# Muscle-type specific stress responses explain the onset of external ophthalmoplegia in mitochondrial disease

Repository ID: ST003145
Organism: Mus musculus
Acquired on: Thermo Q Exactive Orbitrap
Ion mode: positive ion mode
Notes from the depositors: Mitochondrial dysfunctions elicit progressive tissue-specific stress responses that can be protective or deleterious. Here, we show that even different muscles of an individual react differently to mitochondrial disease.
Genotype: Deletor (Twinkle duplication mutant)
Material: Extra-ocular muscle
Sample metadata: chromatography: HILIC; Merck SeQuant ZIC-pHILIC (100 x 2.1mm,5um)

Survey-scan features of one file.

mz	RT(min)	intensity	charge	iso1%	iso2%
286.274	2.40	4.0e5	-	-	-
363.293	2.40	3.4e5	-	-	-
239.164	2.42	2.1e6	-	-	-
280.263	2.42	2.1e6	-	-	-
255.159	2.42	2.1e6	-	-	-
255.195	2.42	2.0e6	-	-	-
273.170	2.42	2.0e6	-	-	-
354.248	2.42	1.8e6	1	26	25
227.201	2.42	1.4e6	-	-	-
213.185	2.42	1.3e6	-	-	-
241.216	2.42	1.3e6	-	-	-
215.164	2.42	1.2e6	-	-	-
225.185	2.42	1.2e6	-	-	-
283.190	2.42	1.1e6	-	-	-
298.274	2.42	1.0e6	-	-	-
320.207	2.42	1.0e6	-	-	-
332.207	2.42	8.1e5	-	-	-
304.248	2.42	8.0e5	-	-	-
135.117	2.42	8.0e5	-	-	-
308.280	2.42	7.6e5	-	-	-
297.206	2.42	6.9e5	-	-	-
301.237	2.42	6.7e5	-	-	-
392.337	2.42	6.4e5	-	-	-
373.351	2.42	6.1e5	-	-	-
314.232	2.42	6.1e5	-	-	-
460.327	2.42	5.9e5	-	-	-
265.180	2.42	5.7e5	-	-	-
324.253	2.42	5.6e5	-	-	-
173.133	2.42	5.6e5	-	-	-
263.149	2.42	5.1e5	-	-	-
463.327	2.42	4.9e5	-	-	-
57.070	2.42	4.8e5	-	-	-
267.268	2.42	4.5e5	-	-	-
293.197	2.44	2.3e6	-	-	-
348.202	2.44	1.9e6	-	-	-
258.206	2.44	1.7e6	-	-	-
259.154	2.44	1.6e6	-	-	-
296.258	2.44	1.6e6	-	-	-
272.222	2.44	1.4e6	-	-	-
384.295	2.44	1.4e6	-	-	-
334.251	2.44	1.4e6	-	-	-
280.175	2.44	1.3e6	-	-	-
269.175	2.44	1.0e6	-	-	-
219.174	2.44	1.0e6	-	-	-
524.298	2.44	9.4e5	-	-	-
239.200	2.44	9.2e5	-	-	-
262.201	2.44	8.0e5	-	-	-
289.237	2.44	7.7e5	-	-	-
294.243	2.44	7.4e5	-	-	-
320.222	2.44	7.0e5	-	-	-
324.238	2.44	6.4e5	-	-	-
445.316	2.44	6.4e5	-	-	-
332.243	2.44	5.8e5	-	-	-
273.206	2.44	5.3e5	-	-	-
315.204	2.44	5.1e5	-	-	-
325.201	2.44	4.8e5	-	-	-
339.193	2.44	4.7e5	-	-	-
247.227	2.44	4.7e5	-	-	-
335.222	2.44	4.3e5	-	-	-
334.222	2.44	4.1e5	-	-	-
315.272	2.44	3.9e5	-	-	-
360.238	2.46	1.9e6	-	-	-
231.123	2.46	1.7e6	-	-	-
258.170	2.46	1.4e6	-	-	-
262.165	2.46	1.1e6	-	-	-
199.169	2.46	1.0e6	-	-	-
288.181	2.46	9.8e5	-	-	-
306.191	2.46	8.7e5	-	-	-
286.201	2.46	8.6e5	-	-	-
340.233	2.46	7.6e5	-	-	-
221.154	2.46	7.2e5	-	-	-
343.133	2.46	6.8e5	-	-	-
290.233	2.46	6.6e5	-	-	-
250.165	2.46	6.2e5	-	-	-
284.186	2.46	5.7e5	-	-	-
279.195	2.46	5.4e5	-	-	-
191.143	2.46	5.0e5	-	-	-
181.159	2.46	3.9e5	-	-	-
318.191	2.48	1.9e6	-	-	-
276.217	2.48	1.3e6	-	-	-
237.185	2.48	1.2e6	-	-	-
235.169	2.48	8.7e5	-	-	-
334.186	2.48	7.6e5	-	-	-
353.232	2.48	7.5e5	-	-	-
480.353	2.48	6.6e5	-	-	-
296.186	2.48	6.1e5	-	-	-
266.196	2.48	5.8e5	-	-	-
285.170	2.48	5.5e5	-	-	-
287.185	2.48	5.4e5	-	-	-
145.101	2.48	4.5e5	-	-	-
362.181	2.48	4.4e5	-	-	-
195.138	2.50	2.3e6	-	-	-
238.165	2.50	2.0e6	-	-	-
526.293	2.50	1.6e6	1	29	-
233.138	2.50	1.6e6	-	-	-
101.060	2.50	1.4e6	-	-	-
223.169	2.50	1.3e6	-	-	-
244.227	2.50	1.2e6	-	-	-
267.159	2.50	1.0e6	-	-	-
247.154	2.50	1.0e6	-	-	-
231.159	2.50	9.4e5	-	-	-
294.191	2.50	8.9e5	-	-	-
163.112	2.50	8.7e5	-	-	-
259.190	2.50	7.3e5	-	-	-
253.143	2.50	7.0e5	-	-	-
271.154	2.50	6.8e5	-	-	-
177.127	2.50	6.6e5	-	-	-
236.164	2.50	6.4e5	-	-	-
348.274	2.50	6.4e5	-	-	-
261.170	2.50	5.9e5	-	-	-
179.143	2.50	5.2e5	-	-	-
256.227	2.50	5.1e5	-	-	-
203.091	2.50	5.1e5	-	-	-
308.207	2.50	4.8e5	-	-	-
221.117	2.50	4.6e5	-	-	-
320.170	2.50	4.5e5	-	-	-
269.138	2.50	4.4e5	-	-	-
252.181	2.52	1.6e6	-	-	-
229.107	2.52	9.5e5	-	-	-
244.154	2.52	9.2e5	-	-	-
245.138	2.52	8.9e5	-	-	-
251.164	2.52	7.7e5	-	-	-
256.154	2.52	5.8e5	-	-	-
481.312	2.52	4.9e5	-	-	-
161.132	2.52	4.9e5	-	-	-
240.196	2.52	3.9e5	-	-	-
213.112	2.54	2.2e6	-	-	-
248.149	2.54	1.7e6	-	-	-
197.154	2.54	1.5e6	-	-	-
201.149	2.54	1.4e6	-	-	-
252.159	2.54	1.3e6	-	-	-
265.196	2.54	1.3e6	-	-	-
239.128	2.54	1.3e6	-	-	-
418.280	2.54	1.1e6	-	-	-
209.117	2.54	8.3e5	-	-	-
332.170	2.54	8.3e5	-	-	-
282.191	2.54	7.3e5	-	-	-
242.211	2.54	7.2e5	-	-	-
163.075	2.54	6.9e5	-	-	-
342.140	2.54	5.3e5	-	-	-
137.133	2.54	4.9e5	-	-	-
149.133	2.54	4.5e5	-	-	-
423.275	2.54	3.9e5	-	-	-
209.154	2.56	2.2e6	-	-	-
227.128	2.56	2.2e6	-	-	-
249.148	2.56	2.0e6	-	-	-
230.139	2.56	1.7e6	-	-	-
366.212	2.56	1.6e6	-	-	-
137.060	2.56	1.1e6	-	-	-
193.159	2.56	1.0e6	-	-	-
224.186	2.56	9.3e5	-	-	-
349.186	2.56	8.6e5	-	-	-
231.138	2.56	8.5e5	-	-	-
249.170	2.56	8.5e5	-	-	-
608.385	2.56	8.4e5	-	-	-
193.122	2.56	8.3e5	-	-	-
306.206	2.56	8.3e5	-	-	-
149.096	2.56	7.4e5	-	-	-
277.164	2.56	7.2e5	-	-	-
207.138	2.56	7.0e5	-	-	-
478.293	2.56	6.8e5	-	-	-
331.175	2.56	6.1e5	-	-	-
652.411	2.56	6.0e5	-	-	-
390.248	2.56	5.8e5	-	-	-
256.191	2.56	5.8e5	-	-	-
121.101	2.56	5.6e5	-	-	-
271.178	2.56	5.6e5	-	-	-
233.175	2.56	5.5e5	-	-	-
301.248	2.56	5.3e5	-	-	-
350.217	2.56	5.3e5	-	-	-
464.314	2.56	5.3e5	-	-	-
300.181	2.56	4.7e5	-	-	-
304.285	2.56	4.3e5	-	-	-
131.086	2.56	4.2e5	-	-	-
197.081	2.56	4.0e5	-	-	-
480.308	2.58	2.1e6	-	-	-
207.159	2.58	1.9e6	-	-	-
564.359	2.58	1.3e6	-	-	-
278.186	2.58	1.2e6	2	38	-
304.175	2.58	1.1e6	-	-	-
520.275	2.58	9.5e5	-	-	-
234.170	2.58	9.2e5	-	-	-
192.115	2.58	8.9e5	-	-	-
222.149	2.58	8.1e5	-	-	-
223.133	2.58	7.8e5	-	-	-
217.143	2.58	7.8e5	-	-	-
219.123	2.58	7.7e5	-	-	-
127.112	2.58	6.8e5	-	-	-
568.340	2.58	6.6e5	-	-	-
147.117	2.58	5.2e5	-	-	-
502.293	2.58	4.7e5	-	-	-
342.248	2.58	4.6e5	-	-	-
295.211	2.58	4.6e5	-	-	-
306.155	2.58	4.0e5	-	-	-
520.332	2.60	2.1e6	1	23	-
187.133	2.60	1.8e6	-	-	-
183.138	2.60	1.8e6	-	-	-
268.212	2.60	1.7e6	-	-	-
214.180	2.60	1.5e6	-	-	-
242.175	2.60	1.3e6	-	-	-
